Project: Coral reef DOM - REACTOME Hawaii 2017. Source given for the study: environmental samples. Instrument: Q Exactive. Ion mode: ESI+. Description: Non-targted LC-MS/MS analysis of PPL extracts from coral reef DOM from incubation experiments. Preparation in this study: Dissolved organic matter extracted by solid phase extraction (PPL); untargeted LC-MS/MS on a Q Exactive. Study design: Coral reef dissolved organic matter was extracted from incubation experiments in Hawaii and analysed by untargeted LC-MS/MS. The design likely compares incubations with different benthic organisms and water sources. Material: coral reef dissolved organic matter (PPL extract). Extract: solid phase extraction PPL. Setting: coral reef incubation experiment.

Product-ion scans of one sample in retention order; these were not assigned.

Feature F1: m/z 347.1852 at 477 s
| m/z | rel. int. |
|---|---|
| 105.0698 | 15 |
| 109.0648 | 7 |
| 109.1014 | 13 |
| 119.0858 | 16 |
| 121.0649 | 14 |
| 135.0802 | 11 |
| 145.1010 | 12 |
| 147.1169 | 11 |
| 151.1123 | 7 |
| 163.0753 | 7 |
| 183.1167 | 13 |
| 187.1119 | 14 |
| 209.1327 | 11 |
| 213.1283 | 12 |
| 241.1222 | 14 |
| 241.1586 | 7 |
| 255.1746 | 7 |
| 269.1535 | 17 |
| 283.1320 | 15 |
| 283.1688 | 29 |
| 287.1647 | 7 |
| 297.1209 | 16 |
| 301.1439 | 12 |
| 301.1799 | 22 |
| 311.1639 | 17 |
| 329.1381 | 15 |
| 329.1748 | 50 |
| 347.1848 | 100 |

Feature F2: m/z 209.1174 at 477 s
| m/z | rel. int. |
|---|---|
| 81.0700 | 5 |
| 84.9598 | 6 |
| 91.0542 | 10 |
| 93.0699 | 11 |
| 105.0699 | 10 |
| 107.0854 | 24 |
| 109.0648 | 5 |
| 121.1009 | 26 |
| 123.0806 | 24 |
| 131.0858 | 31 |
| 133.1010 | 13 |
| 135.0805 | 14 |
| 135.1172 | 10 |
| 149.0598 | 6 |
| 149.0964 | 30 |
| 149.1322 | 11 |
| 151.0754 | 12 |
| 153.0912 | 6 |
| 159.0808 | 6 |
| 163.1118 | 73 |
| 163.1481 | 5 |
| 167.0702 | 5 |
| 167.1066 | 40 |
| 177.0551 | 5 |
| 177.0907 | 24 |
| 191.1067 | 86 |
| 191.1426 | 14 |
| 209.1171 | 100 |

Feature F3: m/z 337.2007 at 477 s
| m/z | rel. int. |
|---|---|
| 95.0853 | 6 |
| 97.0283 | 20 |
| 121.0646 | 9 |
| 121.1007 | 7 |
| 123.0803 | 7 |
| 129.0546 | 6 |
| 133.1012 | 7 |
| 151.0755 | 28 |
| 157.1015 | 7 |
| 159.1167 | 6 |
| 161.0959 | 6 |
| 171.1171 | 6 |
| 175.1116 | 8 |
| 185.1324 | 6 |
| 189.1273 | 12 |
| 207.1375 | 18 |
| 213.1266 | 6 |
| 217.1227 | 8 |
| 235.1329 | 73 |
| 245.1541 | 6 |
| 259.1335 | 6 |
| 273.1848 | 8 |
| 287.1628 | 4 |
| 301.1794 | 6 |
| 305.1731 | 8 |
| 319.1533 | 8 |
| 319.1902 | 12 |
| 337.2005 | 100 |

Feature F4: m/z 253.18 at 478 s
| m/z | rel. int. |
|---|---|
| 79.0544 | 9 |
| 81.0336 | 6 |
| 81.0700 | 6 |
| 91.0543 | 7 |
| 93.0698 | 8 |
| 95.0856 | 11 |
| 99.0804 | 22 |
| 105.0698 | 11 |
| 107.0854 | 6 |
| 109.1014 | 9 |
| 119.0857 | 15 |
| 121.1009 | 7 |
| 123.0802 | 13 |
| 133.1011 | 13 |
| 137.0959 | 14 |
| 147.0805 | 6 |
| 147.1171 | 6 |
| 151.0751 | 7 |
| 175.1119 | 6 |
| 175.1485 | 10 |
| 177.1274 | 61 |
| 193.1232 | 7 |
| 193.1588 | 44 |
| 207.1385 | 5 |
| 221.1178 | 6 |
| 221.1537 | 100 |
| 235.1321 | 6 |
| 253.1783 | 67 |

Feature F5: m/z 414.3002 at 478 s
| m/z | rel. int. |
|---|---|
| 79.0544 | 2 |
| 80.0496 | 4 |
| 81.0338 | 2 |
| 81.0575 | 5 |
| 81.0701 | 2 |
| 91.0543 | 1 |
| 93.0699 | 3 |
| 94.0652 | 4 |
| 95.0492 | 5 |
| 95.0856 | 1 |
| 96.0808 | 98 |
| 98.0965 | 8 |
| 107.0855 | 2 |
| 108.0809 | 2 |
| 109.0649 | 3 |
| 109.1011 | 2 |
| 119.0855 | 2 |
| 121.0648 | 1 |
| 121.1012 | 1 |
| 126.0913 | 3 |
| 133.1008 | 1 |
| 136.0758 | 2 |
| 176.1066 | 1 |
| 250.1801 | 2 |
| 320.2583 | 8 |
| 378.2787 | 2 |
| 396.2902 | 18 |
| 414.3006 | 100 |

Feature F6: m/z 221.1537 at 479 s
| m/z | rel. int. |
|---|---|
| 90.9766 | 9 |
| 93.0697 | 10 |
| 95.0856 | 20 |
| 99.0804 | 24 |
| 105.0698 | 20 |
| 107.0854 | 21 |
| 109.1014 | 9 |
| 119.0854 | 33 |
| 121.0648 | 8 |
| 121.1011 | 10 |
| 123.0806 | 12 |
| 133.1014 | 37 |
| 135.0809 | 11 |
| 147.0808 | 22 |
| 147.1169 | 31 |
| 161.0602 | 17 |
| 161.0962 | 37 |
| 161.1323 | 28 |
| 175.1117 | 18 |
| 175.1483 | 28 |
| 177.1276 | 59 |
| 179.1070 | 12 |
| 189.0916 | 12 |
| 189.1276 | 8 |
| 193.1587 | 57 |
| 203.1066 | 25 |
| 203.1435 | 27 |
| 221.1527 | 100 |

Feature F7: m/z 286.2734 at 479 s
| m/z | rel. int. |
|---|---|
| 83.0495 | 2 |
| 101.0598 | 10 |
| 146.1181 | 1 |
| 186.2217 | 14 |
| 286.2745 | 100 |

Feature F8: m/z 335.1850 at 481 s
| m/z | rel. int. |
|---|---|
| 81.0701 | 13 |
| 93.0699 | 16 |
| 95.0855 | 15 |
| 97.0285 | 35 |
| 107.0856 | 15 |
| 119.0859 | 16 |
| 123.0806 | 18 |
| 149.0600 | 15 |
| 159.1170 | 19 |
| 173.1328 | 15 |
| 205.1229 | 22 |
| 215.1066 | 15 |
| 222.1577 | 21 |
| 233.1175 | 45 |
| 243.1386 | 16 |
| 257.1536 | 22 |
| 261.1500 | 14 |
| 271.1693 | 18 |
| 275.1640 | 14 |
| 289.1797 | 22 |
| 299.1639 | 19 |
| 303.1220 | 13 |
| 303.1587 | 20 |
| 317.0433 | 21 |
| 317.1373 | 13 |
| 317.1750 | 30 |
| 317.2112 | 21 |
| 335.1844 | 100 |

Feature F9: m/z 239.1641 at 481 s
| m/z | rel. int. |
|---|---|
| 81.0702 | 16 |
| 93.0700 | 9 |
| 95.0856 | 22 |
| 97.0647 | 21 |
| 105.0700 | 11 |
| 107.0857 | 9 |
| 109.1011 | 18 |
| 111.0442 | 10 |
| 113.0598 | 12 |
| 119.0856 | 21 |
| 123.0805 | 15 |
| 125.0599 | 13 |
| 133.1013 | 16 |
| 137.0599 | 11 |
| 137.0960 | 18 |
| 155.1069 | 11 |
| 161.0960 | 10 |
| 161.1326 | 18 |
| 175.1482 | 12 |
| 179.1070 | 48 |
| 179.1431 | 15 |
| 193.1414 | 11 |
| 193.1589 | 62 |
| 194.1173 | 33 |
| 203.1427 | 11 |
| 221.1173 | 11 |
| 221.1537 | 100 |
| 239.1652 | 66 |

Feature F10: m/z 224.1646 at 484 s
| m/z | rel. int. |
|---|---|
| 93.0701 | 1 |
| 124.0758 | 1 |
| 136.0759 | 2 |
| 138.0912 | 1 |
| 148.0755 | 2 |
| 150.0912 | 2 |
| 152.1073 | 4 |
| 155.9749 | 1 |
| 163.0991 | 4 |
| 164.1071 | 22 |
| 178.1227 | 4 |
| 178.1589 | 1 |
| 180.1386 | 1 |
| 206.1541 | 65 |
| 224.1647 | 100 |

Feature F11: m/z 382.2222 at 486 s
| m/z | rel. int. |
|---|---|
| 81.0701 | 7 |
| 95.0858 | 5 |
| 121.1019 | 4 |
| 125.0597 | 7 |
| 135.1169 | 3 |
| 139.0756 | 6 |
| 147.1172 | 8 |
| 161.1330 | 3 |
| 177.1285 | 3 |
| 193.1216 | 3 |
| 195.1382 | 6 |
| 217.1221 | 7 |
| 221.1168 | 5 |
| 245.1176 | 3 |
| 245.1903 | 3 |
| 255.1740 | 6 |
| 273.1850 | 22 |
| 283.1688 | 9 |
| 287.1636 | 4 |
| 291.1952 | 16 |
| 301.1788 | 26 |
| 315.1577 | 3 |
| 319.1896 | 18 |
| 329.1747 | 8 |
| 347.1492 | 5 |
| 347.1855 | 100 |
| 365.1568 | 3 |
| 365.1964 | 57 |

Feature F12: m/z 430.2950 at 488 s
| m/z | rel. int. |
|---|---|
| 79.0545 | 6 |
| 81.0335 | 4 |
| 81.0701 | 5 |
| 91.0543 | 5 |
| 93.0700 | 7 |
| 95.0491 | 7 |
| 95.0858 | 5 |
| 96.0808 | 65 |
| 97.0650 | 5 |
| 105.0701 | 5 |
| 107.0857 | 15 |
| 109.0650 | 17 |
| 109.1015 | 8 |
| 112.0758 | 67 |
| 119.0856 | 7 |
| 121.0649 | 8 |
| 121.1011 | 6 |
| 123.0802 | 4 |
| 133.0649 | 8 |
| 133.1006 | 5 |
| 134.0681 | 5 |
| 145.1006 | 11 |
| 147.1172 | 6 |
| 159.1171 | 5 |
| 215.1053 | 4 |
| 253.0602 | 4 |
| 412.2850 | 6 |
| 430.2943 | 100 |

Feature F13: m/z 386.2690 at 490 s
| m/z | rel. int. |
|---|---|
| 81.0699 | 2 |
| 83.0493 | 3 |
| 86.0600 | 3 |
| 93.0699 | 3 |
| 95.0491 | 3 |
| 105.0699 | 3 |
| 107.0855 | 3 |
| 111.0440 | 3 |
| 112.0757 | 12 |
| 119.0856 | 6 |
| 121.0648 | 3 |
| 121.1010 | 4 |
| 130.0863 | 10 |
| 131.0855 | 2 |
| 133.1012 | 5 |
| 137.0600 | 2 |
| 145.1013 | 2 |
| 147.1169 | 3 |
| 149.1325 | 2 |
| 151.0755 | 9 |
| 157.1011 | 2 |
| 163.0754 | 29 |
| 171.1163 | 2 |
| 173.1326 | 4 |
| 175.1482 | 11 |
| 213.1637 | 3 |
| 255.1747 | 2 |
| 386.2691 | 100 |

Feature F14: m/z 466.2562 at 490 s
| m/z | rel. int. |
|---|---|
| 81.0700 | 14 |
| 93.0699 | 4 |
| 95.0856 | 15 |
| 97.1013 | 8 |
| 99.0441 | 4 |
| 107.0855 | 9 |
| 109.1013 | 11 |
| 121.1012 | 11 |
| 123.1169 | 4 |
| 125.0962 | 41 |
| 127.0391 | 2 |
| 134.0964 | 8 |
| 135.1169 | 15 |
| 145.1013 | 2 |
| 149.0961 | 4 |
| 159.1157 | 3 |
| 199.9438 | 2 |
| 205.1956 | 3 |
| 215.1779 | 3 |
| 223.2062 | 3 |
| 233.1914 | 4 |
| 251.2005 | 34 |
| 294.2428 | 5 |
| 325.2371 | 100 |
| 377.2602 | 3 |
| 385.2014 | 2 |
| 431.2023 | 3 |
| 447.3483 | 11 |

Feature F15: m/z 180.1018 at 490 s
| m/z | rel. int. |
|---|---|
| 97.9911 | 1 |
| 107.0727 | 1 |
| 116.0013 | 1 |
| 120.0443 | 7 |
| 135.0443 | 2 |
| 137.0473 | 25 |
| 152.0707 | 91 |
| 165.0786 | 24 |
| 180.1019 | 100 |

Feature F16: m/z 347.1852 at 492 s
| m/z | rel. int. |
|---|---|
| 81.0700 | 11 |
| 95.0855 | 9 |
| 107.0857 | 11 |
| 119.0857 | 11 |
| 121.1013 | 10 |
| 145.1017 | 8 |
| 157.1013 | 11 |
| 179.0701 | 10 |
| 185.1323 | 12 |
| 187.1120 | 11 |
| 199.0643 | 23 |
| 199.1117 | 9 |
| 217.0755 | 11 |
| 219.1023 | 29 |
| 227.1076 | 10 |
| 229.1234 | 9 |
| 241.1596 | 10 |
| 255.1367 | 11 |
| 269.1554 | 8 |
| 283.1687 | 22 |
| 287.1633 | 16 |
| 301.1458 | 8 |
| 301.1801 | 30 |
| 311.1632 | 16 |
| 315.1577 | 10 |
| 329.1390 | 8 |
| 329.1744 | 28 |
| 347.1848 | 100 |

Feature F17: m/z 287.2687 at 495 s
| m/z | rel. int. |
|---|---|
| 88.0756 | 2 |
| 226.2166 | 100 |
| 227.1429 | 2 |
| 246.1465 | 1 |
| 269.1540 | 1 |
| 270.2425 | 13 |
| 287.2714 | 20 |

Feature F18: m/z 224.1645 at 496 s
| m/z | rel. int. |
|---|---|
| 93.0698 | 1 |
| 95.0854 | 1 |
| 110.0600 | 2 |
| 124.0758 | 1 |
| 136.0759 | 3 |
| 138.0913 | 8 |
| 148.0758 | 1 |
| 150.0915 | 3 |
| 152.1072 | 4 |
| 155.9748 | 3 |
| 163.0992 | 4 |
| 164.1071 | 22 |
| 177.9558 | 1 |
| 178.1226 | 4 |
| 178.1586 | 1 |
| 180.1380 | 1 |
| 200.9724 | 1 |
| 206.1541 | 75 |
| 224.1647 | 100 |

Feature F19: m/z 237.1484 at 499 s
| m/z | rel. int. |
|---|---|
| 81.0702 | 10 |
| 83.0493 | 16 |
| 83.0857 | 16 |
| 93.0698 | 13 |
| 95.0855 | 14 |
| 105.0699 | 10 |
| 107.0855 | 25 |
| 109.0650 | 10 |
| 109.1010 | 24 |
| 111.0442 | 21 |
| 119.0857 | 11 |
| 121.1012 | 20 |
| 133.1012 | 15 |
| 135.0804 | 11 |
| 137.0962 | 12 |
| 149.1326 | 23 |
| 153.0910 | 12 |
| 159.0807 | 6 |
| 159.1169 | 23 |
| 161.0962 | 13 |
| 173.1323 | 13 |
| 177.0911 | 15 |
| 177.1275 | 32 |
| 179.1068 | 50 |
| 191.1436 | 23 |
| 195.1381 | 51 |
| 219.1376 | 26 |
| 237.1488 | 100 |

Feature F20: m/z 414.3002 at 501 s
| m/z | rel. int. |
|---|---|
| 79.0544 | 3 |
| 80.0498 | 3 |
| 81.0575 | 5 |
| 81.0701 | 2 |
| 93.0699 | 3 |
| 94.0653 | 5 |
| 95.0492 | 5 |
| 95.0857 | 2 |
| 96.0808 | 100 |
| 98.0965 | 7 |
| 107.0856 | 2 |
| 108.0808 | 2 |
| 109.0650 | 3 |
| 109.1014 | 1 |
| 119.0856 | 2 |
| 121.0647 | 2 |
| 121.1013 | 3 |
| 126.0915 | 3 |
| 136.0758 | 2 |
| 145.1011 | 1 |
| 147.1171 | 1 |
| 320.2585 | 10 |
| 378.2799 | 3 |
| 396.2899 | 16 |
| 414.3006 | 93 |

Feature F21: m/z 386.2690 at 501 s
| m/z | rel. int. |
|---|---|
| 81.0702 | 4 |
| 83.0492 | 6 |
| 84.0807 | 4 |
| 93.0702 | 5 |
| 95.0852 | 5 |
| 105.0697 | 5 |
| 107.0854 | 5 |
| 112.0758 | 23 |
| 119.0856 | 12 |
| 121.0645 | 5 |
| 121.1015 | 5 |
| 130.0863 | 21 |
| 131.0857 | 4 |
| 133.1013 | 6 |
| 145.1014 | 6 |
| 147.1166 | 3 |
| 149.1326 | 6 |
| 151.0755 | 17 |
| 159.1174 | 4 |
| 163.0753 | 41 |
| 173.1326 | 95 |
| 175.1119 | 4 |
| 175.1479 | 36 |
| 225.1648 | 4 |
| 231.1384 | 4 |
| 337.1661 | 5 |
| 351.1779 | 4 |
| 386.2707 | 100 |

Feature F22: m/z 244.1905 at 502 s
| m/z | rel. int. |
|---|---|
| 79.0544 | 1 |
| 81.0701 | 6 |
| 83.0856 | 7 |
| 85.0649 | 1 |
| 93.0699 | 6 |
| 95.0855 | 3 |
| 97.0648 | 3 |
| 97.1015 | 1 |
| 100.0757 | 1 |
| 107.0856 | 4 |
| 109.1012 | 3 |
| 111.0804 | 4 |
| 114.0912 | 1 |
| 121.1013 | 4 |
| 135.1168 | 2 |
| 149.1325 | 26 |
| 159.1170 | 6 |
| 166.1591 | 20 |
| 167.1431 | 12 |
| 177.1274 | 4 |
| 184.1696 | 4 |
| 194.1540 | 6 |
| 195.1376 | 2 |
| 199.1695 | 1 |
| 212.1646 | 100 |
| 213.1486 | 2 |

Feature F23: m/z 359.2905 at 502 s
| m/z | rel. int. |
|---|---|
| 95.0854 | 1 |
| 107.0853 | 1 |
| 109.1014 | 1 |
| 111.0809 | 1 |
| 115.0867 | 100 |
| 116.0708 | 9 |
| 119.0856 | 1 |
| 121.1013 | 1 |
| 133.0974 | 3 |
| 141.0656 | 1 |
| 157.0977 | 2 |
| 158.0815 | 2 |
| 159.1167 | 1 |
| 187.1113 | 2 |
| 197.1325 | 5 |
| 199.1113 | 2 |
| 211.1482 | 3 |
| 215.1439 | 1 |
| 221.1333 | 1 |
| 223.1481 | 1 |
| 239.1430 | 4 |
| 281.1906 | 2 |
| 305.2575 | 4 |
| 313.1782 | 1 |
| 323.2695 | 12 |
| 341.1376 | 1 |
| 341.1741 | 2 |
| 341.2787 | 11 |

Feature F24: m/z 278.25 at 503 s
| m/z | rel. int. |
|---|---|
| 81.0700 | 1 |
| 95.0855 | 4 |
| 109.1009 | 3 |
| 163.1118 | 5 |
| 177.1275 | 2 |
| 233.1900 | 100 |
| 263.1674 | 3 |
| 278.2483 | 58 |

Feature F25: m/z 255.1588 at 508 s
| m/z | rel. int. |
|---|---|
| 83.0856 | 2 |
| 95.0855 | 5 |
| 107.0855 | 2 |
| 109.1012 | 16 |
| 111.0803 | 3 |
| 119.0853 | 1 |
| 121.1008 | 1 |
| 123.0805 | 1 |
| 123.1168 | 2 |
| 125.0961 | 4 |
| 135.0804 | 4 |
| 135.1168 | 2 |
| 137.0961 | 5 |
| 139.0753 | 12 |
| 149.1325 | 12 |
| 151.1120 | 2 |
| 151.1481 | 10 |
| 153.0910 | 2 |
| 167.1431 | 8 |
| 175.1482 | 3 |
| 177.1274 | 2 |
| 191.1431 | 4 |
| 193.1588 | 4 |
| 195.1380 | 100 |
| 199.0965 | 2 |
| 237.1483 | 2 |
| 255.1590 | 9 |

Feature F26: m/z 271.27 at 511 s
| m/z | rel. int. |
|---|---|
| 95.0856 | 2 |
| 109.1011 | 2 |
| 183.1743 | 3 |
| 240.2323 | 100 |
| 254.2477 | 14 |
| 271.2730 | 32 |

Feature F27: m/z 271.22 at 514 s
| m/z | rel. int. |
|---|---|
| 95.0856 | 3 |
| 109.1015 | 1 |
| 183.1744 | 3 |
| 224.9846 | 4 |
| 240.2322 | 100 |
| 254.2477 | 14 |

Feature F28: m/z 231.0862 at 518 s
| m/z | rel. int. |
|---|---|
| 87.0077 | 3 |
| 111.0077 | 22 |
| 115.0026 | 2 |
| 129.0182 | 100 |
| 139.0026 | 91 |
| 147.0287 | 4 |
| 157.0133 | 88 |
| 185.0809 | 3 |

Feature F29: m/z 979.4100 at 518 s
| m/z | rel. int. |
|---|---|
| 158.9665 | 22 |
| 189.0495 | 2 |
| 233.0398 | 23 |
| 247.0558 | 1 |
| 255.0217 | 3 |
| 257.0399 | 3 |
| 289.1025 | 2 |
| 303.1196 | 1 |
| 327.1409 | 4 |
| 331.1128 | 4 |
| 349.1236 | 100 |
| 559.1746 | 1 |
| 675.2584 | 22 |

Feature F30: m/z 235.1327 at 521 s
| m/z | rel. int. |
|---|---|
| 91.0544 | 2 |
| 105.0700 | 9 |
| 107.0856 | 4 |
| 119.0855 | 9 |
| 131.0858 | 5 |
| 133.1013 | 30 |
| 135.0806 | 11 |
| 142.0780 | 2 |
| 143.0854 | 8 |
| 147.0806 | 2 |
| 147.1163 | 8 |
| 151.1116 | 4 |
| 157.1011 | 11 |
| 159.0801 | 3 |
| 160.0886 | 4 |
| 161.0962 | 89 |
| 163.1119 | 4 |
| 175.1119 | 100 |
| 175.1476 | 5 |
| 179.1071 | 5 |
| 185.0968 | 9 |
| 189.1277 | 5 |
| 193.1226 | 8 |
| 203.1067 | 33 |
| 207.1372 | 7 |
| 217.1230 | 9 |
| 217.1590 | 4 |
| 235.1335 | 35 |

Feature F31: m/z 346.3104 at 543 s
| m/z | rel. int. |
|---|---|
| 91.0542 | 31 |
| 119.0854 | 1 |
| 220.1339 | 1 |
| 254.2478 | 23 |
| 286.1811 | 1 |
| 311.1623 | 1 |
| 328.1655 | 1 |
| 328.2985 | 1 |
| 329.1739 | 1 |
| 346.3108 | 100 |

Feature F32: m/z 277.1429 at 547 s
| m/z | rel. int. |
|---|---|
| 79.0543 | 13 |
| 91.0543 | 18 |
| 92.0620 | 19 |
| 93.0700 | 28 |
| 105.0699 | 100 |
| 106.0777 | 15 |
| 107.0855 | 75 |
| 108.0933 | 24 |
| 117.0699 | 15 |
| 121.1011 | 36 |
| 131.0855 | 97 |
| 132.0934 | 29 |
| 135.0805 | 14 |
| 149.0961 | 60 |
| 150.1039 | 31 |
| 165.0909 | 16 |
| 172.0969 | 11 |
| 185.1329 | 9 |
| 189.0913 | 17 |
| 189.1275 | 9 |
| 203.1070 | 14 |
| 213.1277 | 9 |
| 215.1068 | 14 |
| 217.1228 | 19 |
| 231.1379 | 60 |
| 241.1223 | 28 |
| 259.1325 | 84 |
| 277.1431 | 28 |

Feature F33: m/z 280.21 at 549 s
| m/z | rel. int. |
|---|---|
| 203.1068 | 4 |
| 280.2116 | 100 |

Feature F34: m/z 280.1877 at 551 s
| m/z | rel. int. |
|---|---|
| 95.0854 | 2 |
| 202.1665 | 1 |
| 248.1720 | 4 |
| 262.1799 | 1 |
| 280.1849 | 100 |

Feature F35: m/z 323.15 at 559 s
| m/z | rel. int. |
|---|---|
| 165.0184 | 1 |
| 193.0133 | 100 |
| 211.0239 | 3 |
| 251.1253 | 4 |
| 323.1466 | 43 |

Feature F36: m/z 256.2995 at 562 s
| m/z | rel. int. |
|---|---|
| 95.0857 | 1 |
| 144.1748 | 13 |
| 238.1588 | 1 |
| 256.2998 | 100 |

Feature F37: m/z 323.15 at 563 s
| m/z | rel. int. |
|---|---|
| 193.0133 | 6 |
| 193.0836 | 1 |
| 251.1253 | 19 |
| 323.1465 | 100 |

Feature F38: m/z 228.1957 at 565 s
| m/z | rel. int. |
|---|---|
| 79.0544 | 5 |
| 81.0700 | 39 |
| 83.0856 | 36 |
| 85.0648 | 6 |
| 91.0542 | 6 |
| 93.0699 | 13 |
| 95.0855 | 100 |
| 97.0648 | 9 |
| 97.1012 | 28 |
| 105.0699 | 8 |
| 107.0856 | 9 |
| 109.1012 | 65 |
| 111.0805 | 11 |
| 111.1168 | 5 |
| 119.0856 | 20 |
| 121.1012 | 5 |
| 123.0805 | 5 |
| 123.1168 | 8 |
| 133.1012 | 23 |
| 135.1169 | 7 |
| 137.0961 | 10 |
| 147.1168 | 14 |
| 149.1324 | 9 |
| 151.1482 | 13 |
| 175.1482 | 79 |
| 193.1587 | 33 |
| 211.1692 | 10 |
| 228.1960 | 12 |

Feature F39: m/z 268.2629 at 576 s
| m/z | rel. int. |
|---|---|
| 81.0702 | 2 |
| 83.0856 | 1 |
| 85.1014 | 2 |
| 87.0440 | 1 |
| 95.0855 | 3 |
| 97.1010 | 1 |
| 101.0598 | 1 |
| 109.1012 | 1 |
| 111.1171 | 1 |
| 123.1166 | 1 |
| 172.0968 | 1 |
| 186.1120 | 2 |
| 211.2056 | 2 |
| 268.2633 | 100 |

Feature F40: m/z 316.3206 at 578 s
| m/z | rel. int. |
|---|---|
| 85.1013 | 4 |
| 88.0758 | 14 |
| 102.0913 | 1 |
| 106.0863 | 26 |
| 256.2636 | 2 |
| 298.3103 | 1 |
| 316.3208 | 100 |

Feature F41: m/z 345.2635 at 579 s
| m/z | rel. int. |
|---|---|
| 81.0700 | 26 |
| 83.0857 | 11 |
| 85.1013 | 36 |
| 93.0698 | 17 |
| 95.0855 | 29 |
| 97.1012 | 18 |
| 99.0804 | 12 |
| 107.0856 | 20 |
| 109.1012 | 18 |
| 113.0961 | 49 |
| 121.1012 | 34 |
| 125.0963 | 18 |
| 133.1011 | 13 |
| 135.1169 | 13 |
| 139.1118 | 29 |
| 141.1271 | 14 |
| 147.1167 | 14 |
| 149.0961 | 21 |
| 155.1064 | 11 |
| 165.1275 | 23 |
| 167.1068 | 11 |
| 183.1382 | 15 |
| 185.1173 | 20 |
| 189.1121 | 11 |
| 259.2049 | 11 |
| 277.2159 | 100 |
| 295.2262 | 54 |
| 309.2419 | 33 |

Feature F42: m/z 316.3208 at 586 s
| m/z | rel. int. |
|---|---|
| 85.1013 | 2 |
| 88.0758 | 13 |
| 106.0863 | 25 |
| 298.3098 | 1 |
| 316.3224 | 100 |

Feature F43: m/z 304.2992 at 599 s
| m/z | rel. int. |
|---|---|
| 91.0543 | 35 |
| 212.2375 | 21 |
| 304.2994 | 100 |

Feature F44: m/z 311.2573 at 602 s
| m/z | rel. int. |
|---|---|
| 79.0544 | 5 |
| 81.0701 | 22 |
| 83.0857 | 19 |
| 85.0650 | 1 |
| 85.1013 | 2 |
| 93.0700 | 10 |
| 95.0856 | 19 |
| 97.0649 | 5 |
| 97.1013 | 15 |
| 99.0805 | 1 |
| 107.0856 | 8 |
| 109.1013 | 9 |
| 111.0805 | 3 |
| 111.1169 | 4 |
| 121.1013 | 16 |
| 123.1169 | 6 |
| 125.0961 | 2 |
| 135.1169 | 13 |
| 137.1326 | 3 |
| 139.1119 | 2 |
| 142.9388 | 9 |
| 149.1326 | 6 |
| 153.1277 | 1 |
| 163.1482 | 3 |
| 177.1639 | 1 |
| 219.2109 | 3 |
| 237.2215 | 3 |
| 311.2573 | 100 |

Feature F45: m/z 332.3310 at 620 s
| m/z | rel. int. |
|---|---|
| 91.0543 | 28 |
| 119.0859 | 1 |
| 240.2688 | 17 |
| 332.3312 | 100 |

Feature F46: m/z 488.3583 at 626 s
| m/z | rel. int. |
|---|---|
| 87.0441 | 8 |
| 89.0598 | 100 |
| 93.0699 | 8 |
| 107.0857 | 2 |
| 109.1012 | 3 |
| 121.0649 | 60 |
| 121.1018 | 3 |
| 133.0860 | 81 |
| 135.1170 | 3 |
| 147.0807 | 15 |
| 149.0960 | 3 |
| 165.0912 | 51 |
| 167.1064 | 2 |
| 177.1125 | 21 |
| 209.1180 | 18 |
| 226.1826 | 2 |
| 233.1902 | 34 |
| 236.1502 | 2 |
| 271.1543 | 3 |
| 277.2161 | 52 |
| 315.1820 | 6 |
| 321.2426 | 7 |
| 359.1631 | 3 |
| 359.2070 | 86 |
| 447.3470 | 9 |
| 452.3703 | 3 |
| 470.3817 | 13 |
| 471.3322 | 49 |

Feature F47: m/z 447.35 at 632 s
| m/z | rel. int. |
|---|---|
| 86.9088 | 25 |
| 91.0579 | 25 |
| 109.9700 | 20 |
| 149.0233 | 100 |
| 361.0262 | 50 |
| 441.6976 | 24 |

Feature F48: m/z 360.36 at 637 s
| m/z | rel. int. |
|---|---|
| 91.0543 | 31 |
| 119.0855 | 1 |
| 163.0754 | 1 |
| 268.2998 | 20 |
| 319.2076 | 1 |
| 360.3629 | 100 |

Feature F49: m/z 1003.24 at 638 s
| m/z | rel. int. |
|---|---|
| 91.0575 | 100 |
| 92.0568 | 9 |
| 93.0544 | 12 |
| 167.0560 | 23 |
| 223.0633 | 10 |
| 225.0431 | 9 |
| 227.0413 | 11 |
| 285.0089 | 30 |
| 286.0084 | 23 |
| 287.0066 | 31 |
| 288.0092 | 13 |
| 299.0609 | 38 |
| 300.0609 | 27 |
| 301.0589 | 32 |
| 302.0588 | 20 |
| 355.0713 | 37 |
| 356.0712 | 39 |
| 357.0681 | 43 |
| 358.0690 | 32 |
| 359.0283 | 22 |
| 360.0291 | 23 |
| 361.0258 | 38 |
| 362.0282 | 22 |
| 373.0972 | 11 |
| 431.0859 | 14 |
| 432.0868 | 10 |
| 447.3463 | 12 |
| 1003.2455 | 74 |

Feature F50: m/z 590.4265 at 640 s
| m/z | rel. int. |
|---|---|
| 85.1014 | 16 |
| 87.0442 | 14 |
| 89.0598 | 100 |
| 93.0700 | 4 |
| 107.0856 | 1 |
| 117.0914 | 1 |
| 119.0857 | 1 |
| 121.0649 | 26 |
| 131.0707 | 4 |
| 133.0860 | 71 |
| 135.0802 | 6 |
| 147.0806 | 12 |
| 149.0961 | 8 |
| 163.1118 | 6 |
| 165.0912 | 16 |
| 167.1067 | 3 |
| 177.1125 | 18 |
| 191.1071 | 5 |
| 209.1169 | 7 |
| 247.2058 | 25 |
| 273.2220 | 4 |
| 291.2314 | 40 |
| 335.2580 | 7 |
| 359.2082 | 1 |
| 447.2598 | 7 |
| 447.3462 | 8 |
| 573.4020 | 15 |
| 590.4224 | 4 |

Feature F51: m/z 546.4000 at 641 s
| m/z | rel. int. |
|---|---|
| 85.1013 | 22 |
| 87.0442 | 9 |
| 89.0598 | 100 |
| 93.0699 | 4 |
| 121.0649 | 38 |
| 131.0706 | 3 |
| 133.0860 | 74 |
| 135.0807 | 6 |
| 147.0804 | 14 |
| 149.0963 | 10 |
| 163.1121 | 8 |
| 165.0912 | 25 |
| 177.1126 | 23 |
| 193.1229 | 2 |
| 209.1178 | 11 |
| 211.1333 | 3 |
| 221.1385 | 4 |
| 247.2059 | 26 |
| 273.2215 | 3 |
| 291.2315 | 40 |
| 315.1808 | 4 |
| 335.2576 | 10 |
| 359.2078 | 3 |
| 403.2330 | 20 |
| 447.3474 | 8 |
| 448.3510 | 1 |
| 529.3749 | 22 |
| 546.4012 | 3 |
